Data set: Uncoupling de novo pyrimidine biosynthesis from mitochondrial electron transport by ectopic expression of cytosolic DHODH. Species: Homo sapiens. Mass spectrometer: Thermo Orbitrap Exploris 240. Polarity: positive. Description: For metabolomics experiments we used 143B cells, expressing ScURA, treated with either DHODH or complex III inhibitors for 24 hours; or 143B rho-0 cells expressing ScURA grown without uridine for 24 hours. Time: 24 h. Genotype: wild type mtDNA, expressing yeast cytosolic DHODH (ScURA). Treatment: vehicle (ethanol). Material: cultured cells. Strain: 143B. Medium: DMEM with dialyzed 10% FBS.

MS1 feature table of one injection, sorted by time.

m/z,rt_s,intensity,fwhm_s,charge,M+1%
315.159,420,8.4e4,9,-,-
342.202,420,7.5e4,6,-,-
168.077,421,1.9e5,8,-,-
260.172,421,1.7e5,9,-,-
72.081,421,1.7e5,13,-,-
244.118,421,9.4e4,18,-,-
611.181,421,8.4e4,6,-,-
282.155,421,8.1e4,14,-,-
339.264,421,7.9e4,7,-,-
264.054,421,7.7e4,12,-,-
279.159,421,7.2e4,12,-,-
327.008,422,2.1e5,32,-,-
429.172,422,2.0e5,6,-,-
589.198,422,1.9e5,6,-,-
122.081,422,1.5e5,13,-,-
314.269,422,8.6e4,11,-,-
285.206,422,8.4e4,11,-,-
250.051,423,9.3e5,15,-,-
263.074,423,7.3e5,13,-,-
810.133,423,4.6e5,11,1,32
445.165,423,2.5e5,25,-,-
245.113,423,1.4e5,6,-,-
246.182,423,1.1e5,8,-,-
274.187,423,8.5e4,7,-,-
364.122,423,8.1e4,5,-,-
226.069,423,7.4e4,7,-,-
242.075,423,7.1e4,8,-,-
284.135,424,1.3e5,13,-,-
457.134,424,1.2e5,12,-,-
183.160,424,1.2e5,7,-,-
342.166,424,9.3e4,9,-,-
162.076,424,8.8e4,10,-,-
299.053,424,7.5e4,5,-,-
147.169,424,7.5e4,7,-,-
406.132,425,8.0e5,15,-,-
164.029,425,4.3e5,8,-,-
233.113,425,3.4e5,8,-,-
261.121,425,3.0e5,15,-,-
212.101,425,1.9e5,21,-,-
832.116,425,1.5e5,10,-,-
250.086,425,1.3e5,10,-,-
373.208,425,1.3e5,6,-,-
174.087,425,1.1e5,9,-,-
410.041,425,9.0e4,8,-,-
172.097,425,9.0e4,10,-,-
168.069,425,7.8e4,11,-,-
89.107,425,7.3e4,8,-,-
230.079,425,6.9e4,10,-,-
194.118,426,4.5e5,88,-,-
358.198,426,3.8e5,9,-,-
329.005,426,2.4e5,12,-,-
227.103,426,1.9e5,17,-,-
399.188,426,1.2e5,14,-,-
191.103,426,9.0e4,7,-,-
338.182,426,7.7e4,6,-,-
264.077,426,7.6e4,7,-,-
252.049,426,7.4e4,8,-,-
253.216,426,7.0e4,24,-,-
402.218,426,6.7e4,6,-,-
120.062,427,9.9e5,5,-,-
212.090,427,2.4e5,13,-,-
212.089,427,2.2e5,22,-,-
380.152,427,2.1e5,7,-,-
214.012,427,2.0e5,12,-,-
198.043,427,1.6e5,10,-,-
120.072,427,1.4e5,5,-,-
330.073,427,1.1e5,9,-,-
146.081,427,9.8e4,20,-,-
194.102,428,1.1e6,27,1,14
436.084,428,6.3e5,7,-,-
84.044,428,4.5e5,7,-,-
416.097,428,4.0e5,7,-,-
213.095,428,3.3e5,7,-,-
438.079,428,2.9e5,6,-,-
488.179,428,1.8e5,9,-,-
198.953,428,1.8e5,10,-,-
161.092,428,1.6e5,11,-,-
253.013,428,1.4e5,6,-,-
251.055,428,1.3e5,11,-,-
458.066,428,1.2e5,4,-,-
308.115,428,1.1e5,6,-,-
330.097,428,1.1e5,7,-,-
103.052,428,8.8e4,4,-,-
306.264,428,8.7e4,15,-,-
369.225,428,8.2e4,11,-,-
415.002,428,8.1e4,6,-,-
414.102,429,1.0e6,7,-,-
391.102,429,5.6e5,10,-,-
214.099,429,3.1e5,9,-,-
401.215,429,3.0e5,12,-,-
383.116,429,3.0e5,17,-,-
251.017,429,2.8e5,8,-,-
332.147,429,2.7e5,8,-,-
396.129,429,2.3e5,8,-,-
212.102,429,2.1e5,7,-,-
295.044,429,2.1e5,7,-,-
193.095,429,1.7e5,20,-,-
317.026,429,1.7e5,8,-,-
390.106,429,1.6e5,10,-,-
125.071,429,1.6e5,9,-,-
175.096,429,1.6e5,71,-,-
421.132,429,1.4e5,10,-,-
98.060,429,1.3e5,7,-,-
227.201,429,1.3e5,41,-,-
220.133,429,1.0e5,7,-,-
267.144,429,1.0e5,9,-,-
183.102,429,9.9e4,16,-,-
272.999,429,9.2e4,5,-,-
219.027,429,8.8e4,12,-,-
216.008,429,8.3e4,4,-,-
104.107,430,1.1e6,7,-,-
171.149,430,6.7e5,461,1,12
430.230,430,2.8e5,12,-,-
366.133,430,2.8e5,7,-,-
196.080,430,2.3e5,9,-,-
247.140,430,2.0e5,11,-,-
180.138,430,1.6e5,18,-,-
528.114,430,1.4e5,8,-,-
215.094,430,1.4e5,20,-,-
415.099,430,1.3e5,7,-,-
243.109,430,1.2e5,14,-,-
163.071,430,1.2e5,9,-,-
142.048,430,9.7e4,7,-,-
128.071,430,9.7e4,16,-,-
64.778,430,9.4e4,16,-,-
172.986,430,9.3e4,9,-,-
71.073,430,8.7e4,4,-,-
163.054,430,8.6e4,10,-,-
224.165,430,4.7e5,36,-,-
574.129,430,3.4e5,8,-,-
405.144,430,2.8e5,13,-,-
552.147,430,2.0e5,8,-,-
458.236,430,1.6e5,14,-,-
361.208,430,1.5e5,7,-,-
385.154,430,1.4e5,8,-,-
158.165,430,1.4e5,33,-,-
385.172,430,1.3e5,20,-,-
332.186,430,1.1e5,19,-,-
70.023,430,1.1e5,10,-,-
506.132,430,9.9e4,11,-,-
258.166,431,3.2e5,7,-,-
468.141,431,2.8e5,11,-,-
447.163,431,1.3e5,12,-,-
219.134,431,1.3e5,9,-,-
258.065,431,1.2e5,17,-,-
462.182,431,1.2e5,20,-,-
210.134,431,1.0e5,19,-,-
257.894,431,9.8e4,12,-,-
73.028,431,8.8e4,19,-,-
208.061,432,3.3e5,7,-,-
456.056,432,1.8e5,15,-,-
225.196,432,1.8e5,32,-,-
258.142,432,1.6e5,11,-,-
279.093,432,1.3e5,9,-,-
120.058,432,1.2e5,8,-,-
233.063,432,1.2e5,17,-,-
221.019,433,5.7e5,13,-,-
258.134,433,4.4e5,6,-,-
258.052,433,3.3e5,13,-,-
280.101,433,2.2e5,6,-,-
254.160,433,1.7e5,46,-,-
98.985,433,1.6e5,10,-,-
433.088,433,1.4e5,15,-,-
312.165,433,1.3e5,20,-,-
663.235,433,1.3e5,7,-,-
89.107,433,1.1e5,20,-,-
130.159,433,1.1e5,10,-,-
225.168,433,8.0e4,6,-,-
184.073,434,1.0e6,17,-,-
526.198,434,2.6e5,5,2,90
252.144,434,1.8e5,27,-,-
397.646,434,1.5e5,7,-,-
514.188,434,1.5e5,5,-,-
281.089,434,1.4e5,13,-,-
267.196,434,1.1e5,7,-,-
166.063,434,1.1e5,7,-,-
169.986,434,9.2e4,6,-,-
469.198,435,7.5e5,14,1,26
125.000,435,6.4e5,13,-,-
126.022,435,6.4e5,8,-,-
277.084,435,5.0e5,7,-,-
446.159,435,4.9e5,15,-,-
64.527,435,3.8e5,15,-,-
405.107,435,2.9e5,7,-,-
362.084,435,2.2e5,13,-,-
148.004,435,1.7e5,11,-,-
284.107,435,1.6e5,10,-,-
60.081,435,1.6e5,20,-,-
662.210,435,1.6e5,4,-,-
245.080,435,1.5e5,4,-,-
553.169,435,1.4e5,6,-,-
291.119,435,1.4e5,10,-,-
648.205,435,1.4e5,6,-,-
168.069,435,9.7e4,12,-,-
114.055,435,8.9e4,5,-,-
580.084,435,8.7e4,6,-,-
168.065,435,6.8e4,15,-,-
622.209,436,4.8e5,7,1,25
124.999,436,2.3e5,13,-,-
71.073,436,2.0e5,14,-,-
272.259,436,1.6e5,17,-,-
269.094,436,1.5e5,10,-,-
213.092,436,1.4e5,20,-,-
282.155,436,1.3e5,9,-,-
199.169,436,1.2e5,8,-,-
281.090,436,1.1e5,13,-,-
299.258,436,1.1e5,14,-,-
86.097,436,1.1e5,9,-,-
257.890,436,8.6e4,7,-,-
427.089,437,2.6e5,8,-,-
280.083,437,2.3e5,9,-,-
86.096,437,2.0e5,11,-,-
132.073,437,1.7e5,7,-,-
98.984,437,1.6e5,14,-,-
70.023,437,1.5e5,7,-,-
64.778,437,1.4e5,10,-,-
214.102,437,1.1e5,9,-,-
435.084,437,8.1e4,12,-,-
226.924,438,8.5e5,6,-,-
258.096,438,6.5e5,15,-,-
375.199,438,3.6e5,10,-,-
216.067,438,3.0e5,18,-,-
172.116,438,2.8e5,40,-,-
132.065,438,2.6e5,7,-,-
306.062,438,1.8e5,16,-,-
405.635,438,1.7e5,6,-,-
100.112,438,1.3e5,37,-,-
147.169,438,1.1e5,13,-,-
111.092,438,1.0e5,9,-,-
193.611,438,8.4e4,10,-,-
171.138,438,7.4e4,8,-,-
156.991,439,7.4e4,10,-,-
192.040,439,7.1e4,5,-,-
133.074,440,5.8e5,5,-,-
170.058,440,5.4e5,9,-,-
86.060,440,3.4e5,32,-,-
180.087,440,3.0e5,20,-,-
226.180,440,3.0e5,32,-,-
389.180,440,2.9e5,6,-,-
238.564,440,2.5e5,12,-,-
258.054,440,2.2e5,6,-,-
90.057,440,1.7e5,6,-,-
131.070,440,1.6e5,17,-,-
350.290,440,1.5e5,27,-,-
390.106,440,1.2e5,8,-,-
130.086,440,1.1e5,17,-,-
432.171,440,1.1e5,12,-,-
126.128,440,1.0e5,9,-,-
546.183,440,9.8e4,6,-,-
148.043,441,4.7e5,8,-,-
231.098,441,1.6e5,22,-,-
100.039,441,1.4e5,22,-,-
245.107,441,1.4e5,7,-,-
317.193,441,1.3e5,11,-,-
219.048,441,1.1e5,4,-,-
95.060,441,1.0e5,25,-,-
331.002,441,7.9e4,9,-,-
284.080,442,5.9e5,12,-,-
383.116,442,2.6e5,8,-,-
576.194,442,2.2e5,8,-,-
343.165,442,1.5e5,11,-,-
156.981,442,1.3e5,10,-,-
190.082,442,1.1e5,7,-,-
460.240,442,1.1e5,17,-,-
204.056,442,1.0e5,8,-,-
384.150,442,1.0e5,9,-,-
140.986,442,1.0e5,10,-,-
220.935,442,7.6e4,6,-,-
245.113,442,7.1e4,6,-,-
361.208,442,6.9e4,6,-,-
335.095,443,6.9e5,9,1,15
176.092,443,6.2e5,29,-,-
132.073,443,4.1e5,5,-,-
252.078,443,2.5e5,10,-,-
261.121,443,2.2e5,7,-,-
106.086,443,2.0e5,16,-,-
370.053,443,1.6e5,8,-,-
112.087,443,1.3e5,34,-,-
178.107,443,1.3e5,13,-,-
212.064,443,1.2e5,7,-,-
228.196,443,1.1e5,37,-,-
281.030,443,9.0e4,6,-,-
186.106,443,7.3e4,8,-,-
174.128,443,7.3e4,9,-,-
686.099,443,1.1e6,8,1,29
251.124,443,1.0e6,11,-,-
230.096,443,8.6e5,9,-,-
306.181,443,2.7e5,36,-,-
328.187,443,1.4e5,8,-,-
675.107,443,1.4e5,4,-,-
91.052,443,1.3e5,7,-,-
209.154,443,7.5e4,10,-,-
225.168,443,7.2e4,7,-,-
436.150,444,1.9e5,8,-,-
311.124,444,1.7e5,7,-,-
206.048,444,9.2e4,7,-,-
120.069,444,7.2e4,6,-,-
520.182,445,1.4e5,12,-,-
708.081,445,1.1e5,12,-,-
526.101,445,9.4e4,4,-,-
98.060,445,8.7e4,14,-,-
212.053,445,7.2e4,4,-,-
347.192,445,6.7e4,5,-,-
77.023,445,6.6e4,6,-,-
123.055,446,4.7e5,8,-,-
352.055,446,2.6e5,9,-,-
587.176,446,1.4e5,10,-,-
235.634,447,4.0e5,11,-,-
83.060,447,3.8e5,7,-,-
340.154,447,3.0e5,14,-,-
238.129,447,1.5e5,69,-,-
377.203,447,1.3e5,9,-,-
469.071,447,9.8e4,6,-,-
128.071,447,8.2e4,18,-,-
541.161,448,3.1e5,8,-,-
191.040,448,2.4e5,6,-,-
470.261,448,1.4e5,9,-,-
298.186,448,1.3e5,9,-,-
306.264,448,1.1e5,7,-,-
638.160,448,1.1e5,7,-,-
117.066,448,7.1e4,5,-,-
185.032,449,3.6e5,10,-,-
315.128,449,2.8e5,10,-,-
659.139,449,2.2e5,7,-,-
498.124,449,2.1e5,7,-,-
275.135,449,1.3e5,5,-,-
241.216,449,8.4e4,14,-,-
346.047,450,4.5e5,10,-,-
151.048,450,3.0e5,17,-,-
247.227,450,1.9e5,92,-,-
492.107,450,1.1e5,8,-,-
150.113,450,7.8e4,11,-,-
152.032,451,3.4e5,13,-,-
130.044,451,2.3e5,15,-,-
308.079,451,2.0e5,12,-,-
155.154,451,1.7e5,21,-,-
268.139,451,1.7e5,71,-,-
264.253,451,1.1e5,5,-,-
77.023,451,1.0e5,7,-,-
147.069,452,8.2e5,10,1,13
148.083,452,5.9e5,8,-,-
359.168,452,2.6e5,16,-,-
179.091,452,1.8e5,23,-,-
210.134,452,1.3e5,7,-,-
396.332,452,1.0e5,16,-,-
146.165,453,8.7e5,60,-,-
246.018,453,1.7e5,11,-,-
477.162,453,1.6e5,10,-,-
283.122,453,1.2e5,7,-,-
246.181,453,9.9e4,6,-,-
80.050,454,1.9e5,16,-,-
371.047,454,1.6e5,10,-,-
75.032,454,1.5e5,6,-,-
73.902,454,1.0e5,9,-,-
585.284,455,3.0e5,6,-,-
351.061,455,2.8e5,10,-,-
171.076,456,9.6e5,14,-,-
349.065,456,7.1e5,6,-,-
495.134,456,5.8e5,7,-,-
199.180,456,1.8e5,21,-,-
70.065,456,1.0e5,22,-,-
244.023,456,3.5e5,9,-,-
497.130,456,2.4e5,9,-,-
188.092,456,1.1e5,10,-,-
155.154,457,1.9e5,18,-,-
85.052,457,1.7e5,8,-,-
131.047,458,8.7e5,11,-,-
226.926,458,3.7e5,11,-,-
114.091,458,2.5e5,23,-,-
146.081,458,1.7e5,17,-,-
291.253,458,1.6e5,34,-,-
656.149,458,1.4e5,10,-,-
74.024,458,1.1e5,10,-,-
73.791,459,6.2e5,11,-,-
147.086,459,5.1e5,10,-,-
333.064,459,3.8e5,11,-,-
308.078,459,3.2e5,10,-,-
130.056,459,3.1e5,8,-,-
225.054,459,2.8e5,12,-,-
147.048,459,2.7e5,8,-,-
454.160,459,2.7e5,18,-,-
147.098,459,1.8e5,11,-,-
147.106,459,1.5e5,17,-,-
428.037,460,1.6e5,7,-,-
659.139,460,1.2e5,5,-,-
510.080,461,1.8e5,13,-,-
146.092,461,1.7e5,7,-,-
77.023,462,4.0e5,7,-,-
226.927,462,3.7e5,13,-,-
542.068,462,2.6e5,14,-,-
95.060,462,9.2e4,10,-,-
291.065,463,2.5e5,8,-,-
847.182,463,1.9e5,9,-,-
298.097,463,1.7e5,14,-,-
283.122,463,1.2e5,5,-,-
618.174,463,8.5e4,8,-,-
308.100,464,6.9e5,10,-,-
144.982,464,5.6e5,9,-,-
233.059,464,5.2e5,11,-,-
289.049,464,3.1e5,12,-,-
